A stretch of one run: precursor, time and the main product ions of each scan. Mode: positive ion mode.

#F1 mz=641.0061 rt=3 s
|M/Z|Abundance|
|---|---|
|455.9947|5|
|518.0106|9|
|540.0066|12|
|582.0167|12|
|602.0223|100|
|603.0276|27|
|641.0060|9|

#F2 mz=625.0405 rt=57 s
|M/Z|Abundance|
|---|---|
|475.9933|2|
|477.9894|4|
|540.0057|10|
|558.0169|3|
|622.0291|100|
|623.0319|18|

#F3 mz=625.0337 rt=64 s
|M/Z|Abundance|
|---|---|
|475.9932|2|
|477.9899|4|
|540.0060|10|
|558.0168|3|
|622.0290|100|
|623.0318|17|

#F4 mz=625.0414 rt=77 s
|M/Z|Abundance|
|---|---|
|475.9936|2|
|477.9887|4|
|540.0059|10|
|558.0170|4|
|622.0292|100|
|623.0318|17|

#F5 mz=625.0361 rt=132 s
|M/Z|Abundance|
|---|---|
|393.9708|2|
|477.9893|4|
|540.0060|10|
|558.0163|3|
|622.0291|100|
|623.0317|18|

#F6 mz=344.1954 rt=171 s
|M/Z|Abundance|
|---|---|
|123.1162|4|
|145.0499|8|
|156.1025|2|
|202.1089|17|
|203.1122|4|
|344.1939|100|

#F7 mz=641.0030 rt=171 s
|M/Z|Abundance|
|---|---|
|518.0000|7|
|540.0220|5|
|582.0246|7|
|601.9542|9|
|602.0223|100|
|603.0275|12|
|622.0325|9|
|637.9633|5|
|641.0114|8|

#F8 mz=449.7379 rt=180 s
|M/Z|Abundance|
|---|---|
|84.0816|3|
|85.0857|3|
|120.0808|100|
|121.0847|11|
|129.1036|6|
|147.1150|7|
|181.0932|4|
|191.1176|13|
|199.1078|6|
|207.1136|5|
|219.1147|7|
|248.1601|10|
|282.1407|5|
|359.1931|4|
|428.2543|3|
|446.2592|14|
|447.1812|3|
|447.2604|4|

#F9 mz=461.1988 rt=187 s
|M/Z|Abundance|
|---|---|
|89.0602|6|
|133.0880|4|
|459.1857|42|
|461.1991|100|

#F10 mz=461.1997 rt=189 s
|M/Z|Abundance|
|---|---|
|110.0713|3|
|459.1868|27|
|461.1997|100|

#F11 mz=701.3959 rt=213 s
|M/Z|Abundance|
|---|---|
|129.1032|4|
|622.0372|4|
|644.0114|20|
|699.3411|4|
|701.3923|100|

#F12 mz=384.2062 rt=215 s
|M/Z|Abundance|
|---|---|
|133.0858|10|
|145.0502|10|
|202.1095|19|
|313.2065|10|
|331.2176|13|
|381.6994|21|
|382.2050|13|
|384.2079|100|

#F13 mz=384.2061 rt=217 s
|M/Z|Abundance|
|---|---|
|72.0817|5|
|156.1387|16|
|157.1417|2|
|178.1214|16|
|183.1497|23|
|184.1515|4|
|196.1326|3|
|205.1322|100|
|206.1344|3|
|384.2099|3|

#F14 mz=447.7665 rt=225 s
|M/Z|Abundance|
|---|---|
|89.0604|100|
|110.0725|45|
|133.0856|74|
|144.0761|32|
|174.0741|45|
|177.1130|89|
|240.1113|36|
|251.0832|42|

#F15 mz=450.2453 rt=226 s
|M/Z|Abundance|
|---|---|
|84.0816|4|
|86.0976|6|
|89.0595|14|
|120.0837|4|
|133.0859|10|
|144.0786|4|
|166.0910|4|
|177.1125|7|
|251.0810|5|
|359.2449|4|
|370.8856|5|
|425.2220|5|
|447.2350|27|
|447.7386|17|
|448.2379|8|
|448.7365|4|
|450.2452|100|

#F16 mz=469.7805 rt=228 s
|M/Z|Abundance|
|---|---|
|89.0603|57|
|133.0860|100|
|177.1104|63|
|238.0911|42|
|240.1101|44|
|277.0950|33|
|447.7376|28|

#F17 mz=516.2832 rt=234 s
|M/Z|Abundance|
|---|---|
|89.0607|6|
|110.0711|4|
|133.0861|4|
|333.0637|15|
|385.0433|8|
|513.2750|12|
|513.7731|6|
|516.2844|100|

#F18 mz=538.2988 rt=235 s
|M/Z|Abundance|
|---|---|
|84.0820|3|
|110.0756|4|
|133.0860|5|
|202.1062|3|
|221.1371|3|
|535.2890|10|
|535.7941|9|
|536.2945|3|
|538.2985|100|

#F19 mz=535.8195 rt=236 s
|M/Z|Abundance|
|---|---|
|133.0852|56|
|166.0949|23|
|177.1133|28|
|533.2578|100|
|534.2564|25|

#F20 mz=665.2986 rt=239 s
|M/Z|Abundance|
|---|---|
|86.0959|4|
|104.0532|3|
|110.0699|4|
|120.0814|4|
|129.1002|5|
|155.0848|3|
|201.1253|4|
|475.2204|3|
|491.7286|3|
|602.0239|3|
|603.0248|3|
|622.0268|20|
|661.8437|4|
|665.2981|100|

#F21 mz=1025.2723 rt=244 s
|M/Z|Abundance|
|---|---|
|70.0656|8|
|120.0805|17|
|129.1049|6|
|171.1109|11|
|185.1649|14|
|199.1096|23|
|213.1608|8|
|221.1142|15|
|231.1024|6|
|282.1469|18|
|283.1475|6|
|300.1509|12|
|318.1672|100|
|319.1676|20|
|465.2361|18|
|467.2380|6|
|622.0279|6|
|905.4750|5|
|909.2094|6|
|909.4682|7|

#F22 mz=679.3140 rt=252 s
|M/Z|Abundance|
|---|---|
|110.0702|5|
|120.0828|4|
|129.0999|4|
|157.1339|3|
|677.3057|3|
|679.3173|100|

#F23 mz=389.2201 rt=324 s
|M/Z|Abundance|
|---|---|
|297.4927|6|
|389.2202|100|

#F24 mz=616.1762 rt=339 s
|M/Z|Abundance|
|---|---|
|290.9293|1|
|309.9491|1|
|331.9583|1|
|351.9572|1|
|373.9697|1|
|393.9730|1|
|413.9757|1|
|415.9724|2|
|455.9803|1|
|475.9958|2|
|477.9883|4|
|498.1525|1|
|540.0052|6|
|543.1433|1|
|555.1726|3|
|557.1643|31|
|558.0173|2|
|558.1675|13|
|559.1659|2|
|614.1812|7|
|616.1770|100|

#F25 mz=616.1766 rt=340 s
|M/Z|Abundance|
|---|---|
|498.1513|1|
|540.0058|2|
|543.1501|1|
|555.1676|2|
|556.1722|1|
|557.1638|32|
|558.1664|13|
|559.1681|2|
|614.1813|7|
|616.1772|100|

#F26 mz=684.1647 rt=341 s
|M/Z|Abundance|
|---|---|
|437.1946|25|
|438.1975|11|
|521.1401|50|
|522.1387|15|
|523.1475|5|
|539.1461|9|
|540.1528|7|
|579.1498|14|
|593.1677|10|
|594.1697|61|
|595.1630|22|
|596.1790|6|
|612.1816|12|
|613.1844|9|
|616.1821|6|
|646.1517|5|
|648.1595|8|
|654.1805|9|
|656.1689|100|
|657.1769|42|
|658.1676|9|
|681.4166|6|

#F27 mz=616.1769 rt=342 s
|M/Z|Abundance|
|---|---|
|498.1514|1|
|555.1696|2|
|556.1727|1|
|557.1641|34|
|558.1662|12|
|559.1705|2|
|614.1824|7|
|616.1774|100|

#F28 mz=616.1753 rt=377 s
|M/Z|Abundance|
|---|---|
|104.1068|1|
|184.0742|1|
|331.9484|1|
|393.9656|1|
|413.9758|1|
|415.9697|1|
|437.2079|1|
|455.9824|3|
|475.9898|2|
|477.9897|3|
|540.0055|8|
|555.1650|2|
|556.1700|2|
|557.1636|31|
|558.0181|3|
|558.0897|1|
|558.1678|11|
|559.1637|2|
|572.1441|2|
|614.1780|7|
|616.1757|100|

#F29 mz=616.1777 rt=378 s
|M/Z|Abundance|
|---|---|
|184.0741|1|
|331.9537|1|
|393.9710|1|
|413.9779|2|
|415.9731|2|
|455.9806|2|
|475.9963|2|
|477.9883|3|
|498.1488|3|
|533.4576|2|
|534.4529|1|
|540.0048|8|
|555.1683|3|
|556.1725|1|
|557.1645|29|
|558.0128|3|
|558.1664|11|
|559.1629|3|
|572.1498|2|
|573.1564|1|
|614.1826|10|
|616.1769|100|

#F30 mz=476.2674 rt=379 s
|M/Z|Abundance|
|---|---|
|102.0923|6|
|142.0877|4|
|206.0677|5|
|255.2325|100|
|256.2354|26|
|337.2746|4|
|352.2796|5|
|387.1603|4|
|405.1596|11|
|406.1662|4|
|423.1716|8|
|476.2662|22|

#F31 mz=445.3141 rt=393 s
|M/Z|Abundance|
|---|---|
|85.0314|3|
|95.0860|4|
|437.1903|3|
|445.3140|100|

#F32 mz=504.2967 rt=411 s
|M/Z|Abundance|
|---|---|
|102.0913|8|
|142.0842|2|
|283.2641|100|
|284.2676|21|
|285.2697|3|
|380.3128|6|
|504.2974|26|

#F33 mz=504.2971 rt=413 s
|M/Z|Abundance|
|---|---|
|102.0918|11|
|206.0698|2|
|283.2638|100|
|284.2670|24|
|380.3146|5|
|504.2969|24|

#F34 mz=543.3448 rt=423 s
|M/Z|Abundance|
|---|---|
|86.0966|4|
|104.1075|40|
|105.1119|2|
|146.9818|18|
|184.0740|2|
|341.3065|18|
|342.3089|2|
|487.2803|100|
|488.2839|19|
|506.3625|4|
|543.3437|2|

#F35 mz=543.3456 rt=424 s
|M/Z|Abundance|
|---|---|
|85.1032|2|
|86.0983|9|
|104.1075|39|
|146.9828|16|
|184.0731|3|
|341.3044|18|
|342.3091|3|
|487.2799|100|
|488.2814|17|
|489.2916|3|
|506.3616|3|

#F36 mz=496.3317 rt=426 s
|M/Z|Abundance|
|---|---|
|184.0712|5|
|297.2800|100|
|298.2844|23|
|416.3721|3|
|496.3298|6|

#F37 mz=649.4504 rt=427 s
|M/Z|Abundance|
|---|---|
|184.0740|16|
|185.0771|2|
|646.4050|2|
|649.4506|100|

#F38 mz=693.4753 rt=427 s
|M/Z|Abundance|
|---|---|
|184.0733|35|
|693.4762|100|

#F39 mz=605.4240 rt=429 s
|M/Z|Abundance|
|---|---|
|104.1076|5|
|184.0751|10|
|185.0798|2|
|283.2646|1|
|311.2942|3|
|341.3047|2|
|465.3579|2|
|487.2812|6|
|488.2877|2|
|526.2833|2|
|546.3428|5|
|547.3558|2|
|605.4240|100|

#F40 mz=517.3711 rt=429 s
|M/Z|Abundance|
|---|---|
|102.0927|1|
|222.0403|1|
|297.2796|19|
|298.2840|4|
|394.3318|2|
|436.3412|2|
|461.2282|1|
|517.3702|100|

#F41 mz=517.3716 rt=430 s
|M/Z|Abundance|
|---|---|
|102.0925|9|
|142.0848|2|
|297.2798|79|
|298.2852|15|
|299.2884|3|
|394.3326|7|
|395.3375|2|
|436.3379|2|
|517.3703|100|

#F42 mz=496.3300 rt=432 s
|M/Z|Abundance|
|---|---|
|184.0759|3|
|244.0836|2|
|283.2026|2|
|283.2644|100|
|284.2680|23|
|285.2733|2|
|297.2794|84|
|298.2834|17|
|496.3349|10|

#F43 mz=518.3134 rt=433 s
|M/Z|Abundance|
|---|---|
|102.0939|11|
|116.1073|17|
|156.0997|4|
|184.0767|4|
|283.2650|100|
|284.2677|18|
|297.2180|4|
|297.2800|60|
|298.2860|18|
|394.3306|16|
|436.3400|5|
|518.3168|48|

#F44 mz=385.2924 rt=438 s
|M/Z|Abundance|
|---|---|
|283.2649|49|
|284.2661|18|
|297.2786|33|
|298.2854|5|
|385.2927|100|

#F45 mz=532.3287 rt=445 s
|M/Z|Abundance|
|---|---|
|102.0919|11|
|146.9733|2|
|311.2953|100|
|312.2993|24|
|313.3007|4|
|331.2173|2|
|408.3449|10|
|409.3453|3|
|532.3290|39|

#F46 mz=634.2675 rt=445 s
|M/Z|Abundance|
|---|---|
|142.9396|7|
|184.0742|2|
|204.0309|15|
|311.2950|100|
|312.2979|20|
|368.3521|17|
|369.3558|3|
|510.2840|41|
|511.2881|14|
|512.2882|3|
|634.2664|42|

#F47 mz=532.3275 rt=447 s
|M/Z|Abundance|
|---|---|
|102.0907|13|
|146.9716|2|
|222.0417|3|
|311.2952|100|
|312.2989|24|
|331.2119|3|
|408.3460|7|
|532.3298|30|

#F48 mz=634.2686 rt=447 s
|M/Z|Abundance|
|---|---|
|142.9395|8|
|184.0748|4|
|204.0315|15|
|311.2950|100|
|312.2988|25|
|313.3004|3|
|368.3519|17|
|369.3546|4|
|510.2827|44|
|511.2865|9|
|512.2887|4|
|634.2665|48|

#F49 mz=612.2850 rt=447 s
|M/Z|Abundance|
|---|---|
|102.0919|13|
|142.0849|2|
|222.0399|3|
|311.2952|71|
|312.2998|17|
|313.2969|2|
|408.3429|8|
|409.3517|2|
|438.3544|6|
|532.3280|100|
|533.3328|33|
|534.2769|9|
|534.3268|8|

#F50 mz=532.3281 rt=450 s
|M/Z|Abundance|
|---|---|
|102.0917|12|
|222.0418|2|
|311.2953|100|
|312.2992|25|
|313.3014|3|
|408.3453|8|
|532.3282|33|

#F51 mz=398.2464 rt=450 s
|M/Z|Abundance|
|---|---|
|297.2791|20|
|298.2829|3|
|311.2992|5|
|396.2328|3|
|398.2447|100|

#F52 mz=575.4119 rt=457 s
|M/Z|Abundance|
|---|---|
|132.1051|1|
|150.1119|1|
|184.0760|2|
|206.0712|2|
|212.0595|7|
|230.0701|16|
|268.0171|2|
|286.0262|1|
|292.0147|2|
|303.1848|2|
|311.2938|4|
|534.2766|3|
|535.2814|2|
|575.4124|100|

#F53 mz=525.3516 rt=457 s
|M/Z|Abundance|
|---|---|
|89.0605|6|
|133.0838|8|
|184.0735|14|
|311.2925|12|
|312.2966|9|
|327.1991|5|
|341.3064|6|
|455.2078|4|
|523.3257|5|
|525.3503|100|

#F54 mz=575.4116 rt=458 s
|M/Z|Abundance|
|---|---|
|132.1031|3|
|150.1134|3|
|206.0692|4|
|212.0584|7|
|230.0689|28|
|231.0748|2|
|232.0702|2|
|292.0137|3|
|310.0260|2|
|311.2943|4|
|416.3780|2|
|516.3264|2|
|534.2814|6|
|535.2652|2|
|575.4141|100|

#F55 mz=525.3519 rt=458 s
|M/Z|Abundance|
|---|---|
|89.0589|5|
|133.0860|12|
|142.9391|4|
|177.1106|6|
|184.0735|12|
|222.9388|3|
|311.2943|9|
|525.3542|100|

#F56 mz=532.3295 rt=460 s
|M/Z|Abundance|
|---|---|
|102.0922|21|
|184.0774|5|
|311.2941|100|
|312.2974|30|
|313.3084|5|
|408.3390|7|
|532.3282|39|

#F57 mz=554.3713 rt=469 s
|M/Z|Abundance|
|---|---|
|90.9792|2|
|104.1084|6|
|184.0736|7|
|216.9272|2|
|226.9529|2|
|299.1952|2|
|340.3189|3|
|341.3289|2|
|426.3179|2|
|552.4054|2|
|554.3732|100|

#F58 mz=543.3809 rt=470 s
|M/Z|Abundance|
|---|---|
|116.1062|23|
|117.0926|9|
|236.0589|6|
|311.2946|100|
|312.2997|11|
|313.1991|3|
|325.3100|8|
|326.3260|3|
|373.1251|5|
|389.2537|7|
|422.3611|9|
|447.2960|5|
|499.2936|4|
|505.3338|3|
|541.3158|6|

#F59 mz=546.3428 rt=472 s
|M/Z|Abundance|
|---|---|
|116.1074|28|
|117.1099|5|
|146.9705|3|
|236.0602|7|
|311.1925|5|
|311.2948|100|
|312.2996|24|
|313.3040|4|
|325.3112|5|
|331.2097|4|
|372.2466|4|
|389.2513|9|
|422.3624|16|
|447.2924|8|
|505.3362|6|
|546.3408|31|

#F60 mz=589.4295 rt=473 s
|M/Z|Abundance|
|---|---|
|184.0726|1|
|311.2947|11|
|312.2970|3|
|510.3436|1|
|519.2565|2|
|554.3804|1|
|558.0225|1|
|587.3861|1|
|589.4292|100|

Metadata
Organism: Mus musculus
Acquired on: impact
Preparation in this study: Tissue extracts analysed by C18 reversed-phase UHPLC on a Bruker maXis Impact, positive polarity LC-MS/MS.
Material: cervix
Method: C18 RP-UHPLC positive maXis Impact
